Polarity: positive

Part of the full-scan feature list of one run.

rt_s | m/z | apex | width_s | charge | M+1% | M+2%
271 | 536.223 | 7.2e1 | 6 | - | - | -
271 | 802.211 | 5.0e1 | 5 | - | - | -
271 | 682.136 | 7.3e1 | 3 | - | - | -
272 | 597.177 | 5.3e1 | 4 | - | - | -
272 | 580.174 | 3.6e1 | 5 | - | - | -
272 | 201.125 | 3.3e1 | 3 | - | - | -
273 | 111.020 | 2.9e1 | 9 | - | - | -
273 | 772.023 | 2.8e1 | 4 | - | - | -
274 | 496.213 | 6.7e1 | 3 | - | - | -
274 | 128.951 | 5.0e1 | 14 | - | - | -
275 | 302.206 | 6.1e1 | 3 | - | - | -
275 | 461.770 | 3.7e1 | 5 | - | - | -
275 | 344.253 | 2.1e1 | 2 | - | - | -
276 | 113.965 | 5.4e1 | 8 | - | - | -
276 | 130.969 | 4.7e1 | 5 | - | - | -
277 | 756.318 | 2.5e1 | 5 | - | - | -
277 | 141.960 | 3.6e1 | 22 | - | - | -
278 | 163.131 | 7.3e1 | 4 | - | - | -
278 | 437.992 | 3.4e1 | 3 | - | - | -
278 | 607.162 | 3.2e1 | 4 | - | - | -
279 | 521.192 | 5.9e1 | 4 | - | - | -
279 | 554.221 | 3.3e1 | 3 | - | - | -
280 | 358.137 | 7.4e1 | 3 | - | - | -
280 | 137.059 | 6.4e1 | 3 | - | - | -
280 | 342.136 | 6.2e1 | 3 | - | - | -
280 | 559.151 | 5.1e1 | 3 | - | - | -
280 | 610.178 | 3.6e1 | 5 | - | - | -
280 | 380.207 | 2.7e1 | 3 | - | - | -
280 | 468.238 | 4.5e1 | 3 | - | - | -
280 | 359.136 | 3.4e1 | 4 | - | - | -
280 | 760.191 | 2.3e1 | 4 | - | - | -
281 | 545.190 | 3.2e1 | 4 | - | - | -
281 | 165.052 | 2.7e1 | 4 | - | - | -
282 | 540.249 | 5.8e1 | 4 | 1 | 30 | -
282 | 576.122 | 2.0e1 | 5 | - | - | -
282 | 584.229 | 4.4e1 | 2 | - | - | -
283 | 263.091 | 6.7e1 | 3 | - | - | -
283 | 128.954 | 5.8e1 | 15 | - | - | -
283 | 186.961 | 3.1e1 | 6 | - | - | -
284 | 448.100 | 2.8e1 | 4 | - | - | -
284 | 341.126 | 2.1e1 | 4 | - | - | -
285 | 831.222 | 9.0e1 | 3 | 1 | 55 | -
285 | 344.255 | 5.8e1 | 3 | - | - | -
285 | 578.160 | 4.1e1 | 4 | - | - | -
286 | 128.949 | 4.4e1 | 4 | - | - | -
286 | 597.168 | 2.2e1 | 4 | - | - | -
286 | 322.064 | 8.1e1 | 4 | - | - | -
286 | 480.127 | 5.7e1 | 3 | - | - | -
287 | 186.958 | 2.9e1 | 4 | - | - | -
287 | 787.209 | 4.2e1 | 3 | - | - | -
288 | 596.175 | 5.2e1 | 6 | - | - | -
288 | 411.199 | 2.8e1 | 3 | - | - | -
290 | 758.021 | 7.0e1 | 4 | 3 | 95 | -
290 | 839.155 | 3.2e1 | 3 | - | - | -
290 | 827.676 | 2.8e1 | 3 | - | - | -
290 | 625.281 | 2.6e1 | 4 | - | - | -
291 | 855.142 | 7.6e1 | 5 | - | - | -
291 | 147.044 | 6.3e1 | 6 | - | - | -
291 | 833.210 | 4.4e1 | 3 | - | - | -
291 | 1571.434 | 9.0e1 | 3 | 1 | 82 | -
291 | 805.219 | 8.6e1 | 3 | - | - | -
291 | 1625.348 | 3.5e1 | 4 | - | - | -
292 | 177.053 | 8.5e1 | 3 | - | - | -
292 | 795.139 | 4.9e1 | 4 | - | - | -
292 | 815.181 | 2.7e1 | 4 | - | - | -
292 | 195.068 | 2.7e1 | 2 | - | - | -
292 | 1595.340 | 6.2e1 | 4 | - | - | -
292 | 1511.387 | 6.0e1 | 3 | - | - | -
292 | 1264.333 | 5.6e1 | 3 | - | - | -
292 | 1565.321 | 3.5e1 | 4 | - | - | -
292 | 812.661 | 3.0e1 | 4 | 1 | 37 | -
293 | 414.063 | 2.9e1 | 4 | - | - | -
293 | 413.068 | 4.6e1 | 6 | - | - | -
293 | 797.661 | 4.4e1 | 4 | 2 | 107 | -
294 | 648.080 | 3.6e1 | 3 | - | - | -
294 | 946.292 | 3.0e1 | 4 | - | - | -
295 | 348.082 | 5.7e1 | 3 | - | - | -
295 | 510.128 | 3.6e1 | 3 | - | - | -
295 | 578.042 | 2.2e1 | 3 | - | - | -
295 | 463.119 | 7.3e1 | 3 | - | - | -
295 | 641.180 | 2.4e1 | 3 | - | - | -
296 | 158.962 | 8.9e1 | 4 | - | - | -
296 | 225.078 | 6.7e1 | 4 | - | - | -
296 | 175.146 | 4.8e1 | 3 | - | - | -
296 | 186.956 | 3.5e1 | 6 | - | - | -
297 | 225.073 | 5.8e1 | 5 | - | - | -
297 | 717.197 | 5.5e1 | 4 | 1 | 46 | -
298 | 567.169 | 9.2e1 | 3 | - | - | -
298 | 579.170 | 8.6e1 | 4 | - | - | -
298 | 581.145 | 5.5e1 | 5 | - | - | -
298 | 607.161 | 3.5e1 | 3 | - | - | -
298 | 182.188 | 7.7e1 | 3 | - | - | -
298 | 355.118 | 7.0e1 | 4 | - | - | -
298 | 581.158 | 5.2e1 | 5 | - | - | -
298 | 325.112 | 2.3e1 | 3 | - | - | -
299 | 690.208 | 3.0e1 | 5 | - | - | -
300 | 130.967 | 5.8e1 | 9 | - | - | -
301 | 624.274 | 6.7e1 | 16 | - | - | -
301 | 186.959 | 3.3e1 | 5 | - | - | -
301 | 112.013 | 2.2e1 | 5 | - | - | -
301 | 510.228 | 8.6e1 | 4 | - | - | -
301 | 565.152 | 2.9e1 | 6 | - | - | -
301 | 819.360 | 2.0e1 | 3 | - | - | -
302 | 209.152 | 7.3e1 | 4 | - | - | -
302 | 493.134 | 5.7e1 | 4 | - | - | -
303 | 534.212 | 4.1e1 | 6 | - | - | -
303 | 237.108 | 4.2e1 | 3 | - | - | -
303 | 141.959 | 3.4e1 | 11 | - | - | -
304 | 113.962 | 5.2e1 | 5 | - | - | -
305 | 596.272 | 3.3e1 | 6 | - | - | -
306 | 463.156 | 5.0e1 | 3 | - | - | -
306 | 456.238 | 3.8e1 | 2 | - | - | -
307 | 307.100 | 8.2e1 | 4 | - | - | -
307 | 127.040 | 5.6e1 | 3 | - | - | -
307 | 425.201 | 4.5e1 | 4 | - | - | -
307 | 145.049 | 2.8e1 | 4 | - | - | -
307 | 552.253 | 6.5e1 | 6 | - | - | -
307 | 838.375 | 3.1e1 | 6 | - | - | -
307 | 177.055 | 2.6e1 | 6 | - | - | -
307 | 111.984 | 2.2e1 | 4 | - | - | -
308 | 569.182 | 6.3e1 | 3 | - | - | -
308 | 351.070 | 5.6e1 | 4 | - | - | -
308 | 788.210 | 4.9e1 | 4 | - | - | -
309 | 393.195 | 7.2e1 | 4 | - | - | -
309 | 774.235 | 2.7e1 | 5 | - | - | -
310 | 824.124 | 2.5e1 | 4 | - | - | -
311 | 641.206 | 3.3e1 | 5 | - | - | -
311 | 336.182 | 2.4e1 | 4 | - | - | -
311 | 799.161 | 3.3e1 | 6 | - | - | -
312 | 186.958 | 3.7e1 | 10 | - | - | -
312 | 477.274 | 6.3e1 | 4 | - | - | -
313 | 503.190 | 5.3e1 | 4 | - | - | -
314 | 550.237 | 5.9e1 | 6 | 1 | 36 | -
314 | 209.153 | 4.1e1 | 4 | - | - | -
314 | 331.078 | 5.8e1 | 3 | - | - | -
314 | 761.258 | 4.1e1 | 2 | - | - | -
315 | 801.228 | 5.2e1 | 4 | - | - | -
315 | 105.034 | 4.4e1 | 3 | - | - | -
315 | 263.972 | 4.1e1 | 4 | - | - | -
315 | 123.043 | 3.7e1 | 3 | - | - | -
315 | 778.273 | 3.1e1 | 2 | - | - | -
317 | 1007.234 | 5.6e1 | 5 | - | - | -
317 | 590.084 | 2.8e1 | 5 | - | - | -
317 | 1010.215 | 2.0e1 | 5 | - | - | -
318 | 1041.171 | 3.0e1 | 4 | - | - | -
318 | 757.190 | 6.4e1 | 4 | - | - | -
318 | 493.658 | 4.8e1 | 2 | - | - | -
318 | 311.147 | 2.8e1 | 3 | - | - | -
319 | 522.248 | 8.4e1 | 4 | - | - | -
319 | 525.127 | 6.3e1 | 6 | - | - | -
319 | 1499.347 | 2.4e1 | 3 | - | - | -
320 | 469.042 | 4.1e1 | 4 | - | - | -
321 | 507.110 | 7.8e1 | 4 | - | - | -
321 | 845.211 | 5.3e1 | 3 | - | - | -
321 | 211.090 | 2.4e1 | 5 | - | - | -
321 | 351.071 | 6.6e1 | 4 | - | - | -
322 | 149.131 | 4.2e1 | 3 | - | - | -
322 | 266.061 | 3.8e1 | 3 | - | - | -
324 | 128.950 | 5.2e1 | 4 | - | - | -
324 | 111.984 | 2.6e1 | 12 | - | - | -
325 | 867.244 | 2.4e1 | 5 | - | - | -
328 | 771.229 | 4.9e1 | 3 | 1 | 37 | -
328 | 186.959 | 4.8e1 | 6 | - | - | -
329 | 112.015 | 2.8e1 | 22 | - | - | -
329 | 509.139 | 6.5e1 | 3 | - | - | -
329 | 175.151 | 5.2e1 | 5 | - | - | -
330 | 175.144 | 4.4e1 | 4 | - | - | -
330 | 111.988 | 2.0e1 | 3 | - | - | -
330 | 829.215 | 3.0e1 | 4 | - | - | -
331 | 1229.350 | 3.5e1 | 4 | - | - | -
332 | 963.257 | 3.0e1 | 4 | - | - | -
332 | 711.189 | 5.0e1 | 4 | 1 | 43 | -
332 | 514.144 | 4.2e1 | 3 | - | - | -
332 | 736.210 | 4.0e1 | 3 | - | - | -
332 | 285.167 | 3.0e1 | 5 | - | - | -
333 | 649.259 | 2.6e1 | 4 | - | - | -
333 | 177.052 | 2.1e1 | 5 | - | - | -
334 | 592.203 | 5.5e1 | 4 | - | - | -
334 | 715.194 | 5.3e1 | 5 | - | - | -
334 | 836.277 | 3.7e1 | 5 | - | - | -
335 | 433.240 | 6.0e1 | 4 | - | - | -
335 | 595.298 | 5.1e1 | 6 | - | - | -
335 | 666.218 | 3.3e1 | 3 | - | - | -
336 | 271.190 | 3.2e1 | 3 | - | - | -
337 | 401.163 | 2.2e1 | 3 | - | - | -
337 | 787.228 | 2.3e1 | 7 | - | - | -
338 | 741.213 | 4.1e1 | 6 | - | - | -
338 | 468.228 | 6.1e1 | 3 | - | - | -
339 | 660.204 | 7.0e1 | 4 | - | - | -
340 | 771.240 | 9.4e1 | 5 | - | - | -
340 | 186.954 | 4.4e1 | 3 | - | - | -
340 | 249.111 | 3.5e1 | 3 | - | - | -
340 | 551.136 | 2.9e1 | 4 | - | - | -
341 | 405.120 | 5.3e1 | 3 | - | - | -
342 | 589.147 | 3.8e1 | 5 | - | - | -
342 | 112.018 | 2.2e1 | 6 | - | - | -
343 | 711.188 | 5.3e1 | 4 | - | - | -
343 | 580.135 | 2.8e1 | 3 | - | - | -
343 | 423.175 | 2.5e1 | 4 | - | - | -
344 | 772.207 | 5.1e1 | 4 | - | - | -
344 | 128.952 | 6.7e1 | 38 | - | - | -
345 | 186.960 | 5.1e1 | 5 | - | - | -
345 | 285.172 | 4.3e1 | 5 | - | - | -
346 | 100.508 | 2.0e1 | 4 | - | - | -
348 | 331.080 | 9.5e1 | 5 | - | - | -
348 | 1050.957 | 2.2e1 | 3 | - | - | -
348 | 186.956 | 3.7e1 | 8 | - | - | -
349 | 659.176 | 2.2e1 | 5 | - | - | -
349 | 580.143 | 8.6e1 | 5 | - | - | -
350 | 719.215 | 4.6e1 | 5 | - | - | -
350 | 219.100 | 5.2e1 | 4 | - | - | -
350 | 468.232 | 4.7e1 | 3 | - | - | -
351 | 141.959 | 5.3e1 | 10 | - | - | -
352 | 113.964 | 7.5e1 | 50 | - | - | -
352 | 227.023 | 3.7e1 | 3 | - | - | -
354 | 237.956 | 7.5e1 | 4 | - | - | -
354 | 121.029 | 4.7e1 | 4 | - | - | -
354 | 139.038 | 9.5e1 | 4 | - | - | -
355 | 775.200 | 3.8e1 | 4 | - | - | -
355 | 233.985 | 2.6e1 | 5 | - | - | -
356 | 689.206 | 5.6e1 | 5 | - | - | -
356 | 527.149 | 4.1e1 | 5 | - | - | -
356 | 1139.355 | 2.0e1 | 6 | - | - | -
357 | 358.143 | 3.9e1 | 4 | - | - | -
358 | 717.197 | 3.3e1 | 3 | - | - | -
360 | 211.135 | 6.9e1 | 4 | - | - | -
360 | 115.966 | 2.0e1 | 5 | - | - | -
361 | 112.015 | 2.9e1 | 19 | - | - | -
363 | 631.168 | 6.5e1 | 4 | - | - | -
363 | 353.089 | 5.1e1 | 6 | - | - | -
363 | 469.106 | 8.0e1 | 4 | - | - | -
363 | 631.159 | 6.2e1 | 4 | - | - | -
363 | 110.018 | 2.1e1 | 5 | - | - | -
364 | 775.195 | 7.6e1 | 4 | 1 | 31 | -
364 | 775.206 | 6.5e1 | 4 | 1 | 36 | -
365 | 827.270 | 3.9e1 | 5 | - | - | -
365 | 111.983 | 2.0e1 | 5 | - | - | -
366 | 100.508 | 2.0e1 | 18 | - | - | -
366 | 331.079 | 5.9e1 | 7 | - | - | -
366 | 761.199 | 4.7e1 | 3 | - | - | -
366 | 711.180 | 4.5e1 | 6 | - | - | -
366 | 828.265 | 3.3e1 | 5 | - | - | -
367 | 671.198 | 8.5e1 | 4 | - | - | -
367 | 112.017 | 2.2e1 | 6 | - | - | -
368 | 629.135 | 7.3e1 | 4 | 1 | 40 | -
368 | 509.135 | 2.4e1 | 7 | - | - | -
368 | 711.191 | 4.8e1 | 4 | 1 | 49 | -
368 | 207.067 | 2.1e1 | 5 | - | - | -
369 | 629.127 | 7.1e1 | 4 | 1 | 41 | -
371 | 186.959 | 4.4e1 | 13 | - | - | -
371 | 100.506 | 2.0e1 | 3 | - | - | -
373 | 558.161 | 4.3e1 | 5 | - | - | -
373 | 796.253 | 3.3e1 | 4 | - | - | -
373 | 447.208 | 2.1e1 | 3 | - | - | -
374 | 342.307 | 4.0e1 | 3 | - | - | -
374 | 801.224 | 4.3e1 | 4 | - | - | -
374 | 659.194 | 4.3e1 | 3 | - | - | -
374 | 643.162 | 2.5e1 | 4 | - | - | -
375 | 115.075 | 3.0e1 | 4 | - | - | -
375 | 227.022 | 2.6e1 | 3 | - | - | -
376 | 130.966 | 7.6e1 | 65 | - | - | -
376 | 316.163 | 5.4e1 | 4 | - | - | -
377 | 287.052 | 2.8e1 | 4 | - | - | -
377 | 690.203 | 6.3e1 | 4 | - | - | -
378 | 331.081 | 5.3e1 | 4 | - | - | -
378 | 509.142 | 4.1e1 | 4 | - | - | -
378 | 209.152 | 3.0e1 | 4 | - | - | -
378 | 128.950 | 5.8e1 | 7 | - | - | -
379 | 197.154 | 6.6e1 | 3 | - | - | -
379 | 394.243 | 3.4e1 | 3 | - | - | -
379 | 807.343 | 3.0e1 | 4 | - | - | -
379 | 180.143 | 2.1e1 | 3 | - | - | -
380 | 161.131 | 6.5e1 | 3 | - | - | -
380 | 215.162 | 4.1e1 | 3 | - | - | -
380 | 433.137 | 3.0e1 | 4 | - | - | -
380 | 643.366 | 2.7e1 | 5 | - | - | -
380 | 714.278 | 5.2e1 | 4 | - | - | -
380 | 283.238 | 2.3e1 | 3 | - | - | -
381 | 301.252 | 9.0e1 | 4 | - | - | -
381 | 683.356 | 3.7e1 | 4 | - | - | -
381 | 475.121 | 3.3e1 | 4 | - | - | -
382 | 669.175 | 7.2e1 | 5 | - | - | -
382 | 670.170 | 2.9e1 | 3 | - | - | -
382 | 447.216 | 5.6e1 | 3 | - | - | -
382 | 112.957 | 2.1e1 | 6 | - | - | -
383 | 442.268 | 5.5e1 | 4 | - | - | -
383 | 111.981 | 2.4e1 | 7 | - | - | -
384 | 803.212 | 7.9e1 | 5 | 1 | 37 | -
384 | 556.152 | 8.6e1 | 6 | - | - | -
384 | 177.053 | 6.9e1 | 5 | - | - | -
384 | 1574.505 | 5.5e1 | 3 | - | - | -
384 | 807.705 | 4.3e1 | 4 | - | - | -
384 | 965.298 | 2.6e1 | 4 | - | - | -
384 | 775.200 | 2.4e1 | 2 | - | - | -
385 | 1539.458 | 7.3e1 | 2 | 1 | 55 | -
385 | 806.204 | 6.9e1 | 4 | - | - | -
385 | 817.191 | 6.2e1 | 6 | - | - | -
385 | 832.149 | 6.0e1 | 4 | - | - | -
385 | 824.286 | 5.1e1 | 6 | - | - | -
385 | 281.227 | 4.9e1 | 4 | - | - | -
385 | 818.207 | 4.0e1 | 4 | - | - | -
385 | 605.293 | 3.0e1 | 5 | - | - | -
385 | 656.111 | 2.3e1 | 3 | - | - | -
385 | 659.111 | 2.3e1 | 6 | - | - | -
385 | 807.192 | 7.9e1 | 4 | - | - | -
385 | 417.072 | 4.6e1 | 4 | - | - | -
385 | 765.260 | 4.0e1 | 4 | - | - | -
385 | 799.267 | 2.9e1 | 6 | - | - | -
385 | 871.171 | 2.4e1 | 3 | - | - | -
386 | 255.213 | 5.8e1 | 4 | - | - | -
387 | 195.138 | 5.5e1 | 4 | - | - | -
388 | 166.083 | 3.4e1 | 5 | - | - | -
388 | 321.181 | 2.8e1 | 3 | - | - | -
389 | 141.960 | 5.0e1 | 20 | - | - | -
389 | 166.088 | 3.5e1 | 5 | - | - | -
389 | 729.203 | 7.8e1 | 6 | - | - | -
390 | 405.117 | 3.2e1 | 4 | - | - | -
393 | 186.956 | 4.4e1 | 15 | - | - | -
397 | 111.986 | 2.2e1 | 6 | - | - | -
397 | 169.977 | 2.1e1 | 13 | - | - | -
398 | 271.210 | 5.2e1 | 4 | - | - | -
398 | 513.299 | 4.1e1 | 6 | - | - | -
398 | 315.233 | 8.1e1 | 4 | 1 | 27 | -
398 | 128.952 | 6.9e1 | 35 | - | - | -
398 | 800.282 | 4.6e1 | 5 | - | - | -
398 | 550.303 | 4.2e1 | 3 | - | - | -
398 | 711.358 | 2.2e1 | 5 | - | - | -
399 | 567.319 | 5.6e1 | 3 | - | - | -
399 | 112.960 | 2.0e1 | 7 | - | - | -
400 | 110.017 | 2.5e1 | 18 | - | - | -
401 | 130.966 | 7.4e1 | 43 | - | - | -
403 | 141.959 | 5.6e1 | 29 | - | - | -
405 | 838.278 | 3.5e1 | 3 | - | - | -
405 | 112.960 | 2.1e1 | 3 | - | - | -
407 | 821.225 | 3.5e1 | 2 | - | - | -
407 | 112.014 | 3.5e1 | 22 | - | - | -
408 | 285.169 | 3.9e1 | 4 | - | - | -
408 | 115.967 | 2.5e1 | 6 | - | - | -
409 | 100.509 | 2.0e1 | 9 | - | - | -
409 | 112.957 | 2.1e1 | 5 | - | - | -
410 | 111.980 | 2.5e1 | 6 | - | - | -
413 | 186.956 | 5.6e1 | 8 | - | - | -
413 | 115.964 | 2.0e1 | 10 | - | - | -
414 | 599.174 | 2.4e1 | 5 | - | - | -
416 | 415.154 | 2.3e1 | 5 | - | - | -
417 | 186.960 | 5.4e1 | 3 | - | - | -
417 | 115.964 | 2.1e1 | 13 | - | - | -
419 | 285.170 | 2.8e1 | 7 | - | - | -
420 | 128.950 | 7.1e1 | 25 | - | - | -
420 | 186.956 | 4.8e1 | 4 | - | - | -
420 | 111.986 | 2.6e1 | 5 | - | - | -
420 | 616.282 | 4.2e1 | 4 | - | - | -
420 | 631.148 | 2.4e1 | 3 | - | - | -
420 | 159.963 | 2.0e1 | 7 | - | - | -
421 | 809.226 | 3.5e1 | 5 | 1 | 23 | -
421 | 563.281 | 2.4e1 | 2 | - | - | -
421 | 821.218 | 2.4e1 | 6 | - | - | -
421 | 273.178 | 2.3e1 | 4 | - | - | -
422 | 186.958 | 4.8e1 | 8 | - | - | -
424 | 110.017 | 2.5e1 | 25 | - | - | -
425 | 714.062 | 6.6e1 | 2 | - | - | -
425 | 839.243 | 2.4e1 | 6 | - | - | -
425 | 430.002 | 3.3e1 | 5 | - | - | -
426 | 601.315 | 4.1e1 | 5 | - | - | -
426 | 111.986 | 2.0e1 | 7 | - | - | -
427 | 645.299 | 2.9e1 | 4 | - | - | -
427 | 112.962 | 2.4e1 | 4 | - | - | -
429 | 559.259 | 3.4e1 | 5 | 1 | 48 | -
429 | 177.126 | 7.1e1 | 5 | - | - | -
429 | 301.066 | 5.8e1 | 3 | - | - | -
429 | 267.069 | 4.5e1 | 5 | - | - | -
429 | 559.267 | 4.4e1 | 4 | - | - | -
430 | 311.224 | 7.6e1 | 5 | - | - | -
430 | 487.337 | 5.0e1 | 4 | - | - | -
430 | 382.149 | 2.7e1 | 4 | - | - | -
430 | 424.150 | 2.2e1 | 4 | - | - | -
430 | 257.189 | 8.9e1 | 6 | - | - | -
430 | 213.149 | 8.7e1 | 4 | 1 | 13 | -
430 | 603.420 | 8.1e1 | 4 | 1 | 24 | -
430 | 681.421 | 7.6e1 | 3 | 1 | 42 | -
430 | 159.114 | 7.3e1 | 5 | - | - | -
430 | 235.170 | 7.2e1 | 4 | - | - | -
430 | 367.182 | 7.0e1 | 5 | - | - | -
430 | 708.367 | 6.2e1 | 5 | - | - | -
430 | 133.100 | 5.3e1 | 5 | - | - | -
430 | 1092.494 | 5.3e1 | 3 | - | - | -
430 | 387.151 | 5.1e1 | 5 | - | - | -
430 | 135.116 | 4.0e1 | 7 | - | - | -
430 | 107.086 | 2.1e1 | 6 | - | - | -
430 | 125.096 | 2.1e1 | 5 | - | - | -
431 | 346.260 | 7.6e1 | 3 | - | - | -
431 | 709.380 | 5.3e1 | 4 | - | - | -
431 | 506.361 | 4.4e1 | 3 | - | - | -
431 | 585.416 | 4.1e1 | 4 | - | - | -
431 | 167.143 | 3.6e1 | 4 | - | - | -
431 | 594.291 | 3.6e1 | 4 | 1 | 46 | -
431 | 374.291 | 3.1e1 | 4 | - | - | -
431 | 239.179 | 3.0e1 | 4 | - | - | -
431 | 223.131 | 2.6e1 | 5 | - | - | -
431 | 1096.475 | 2.1e1 | 4 | - | - | -
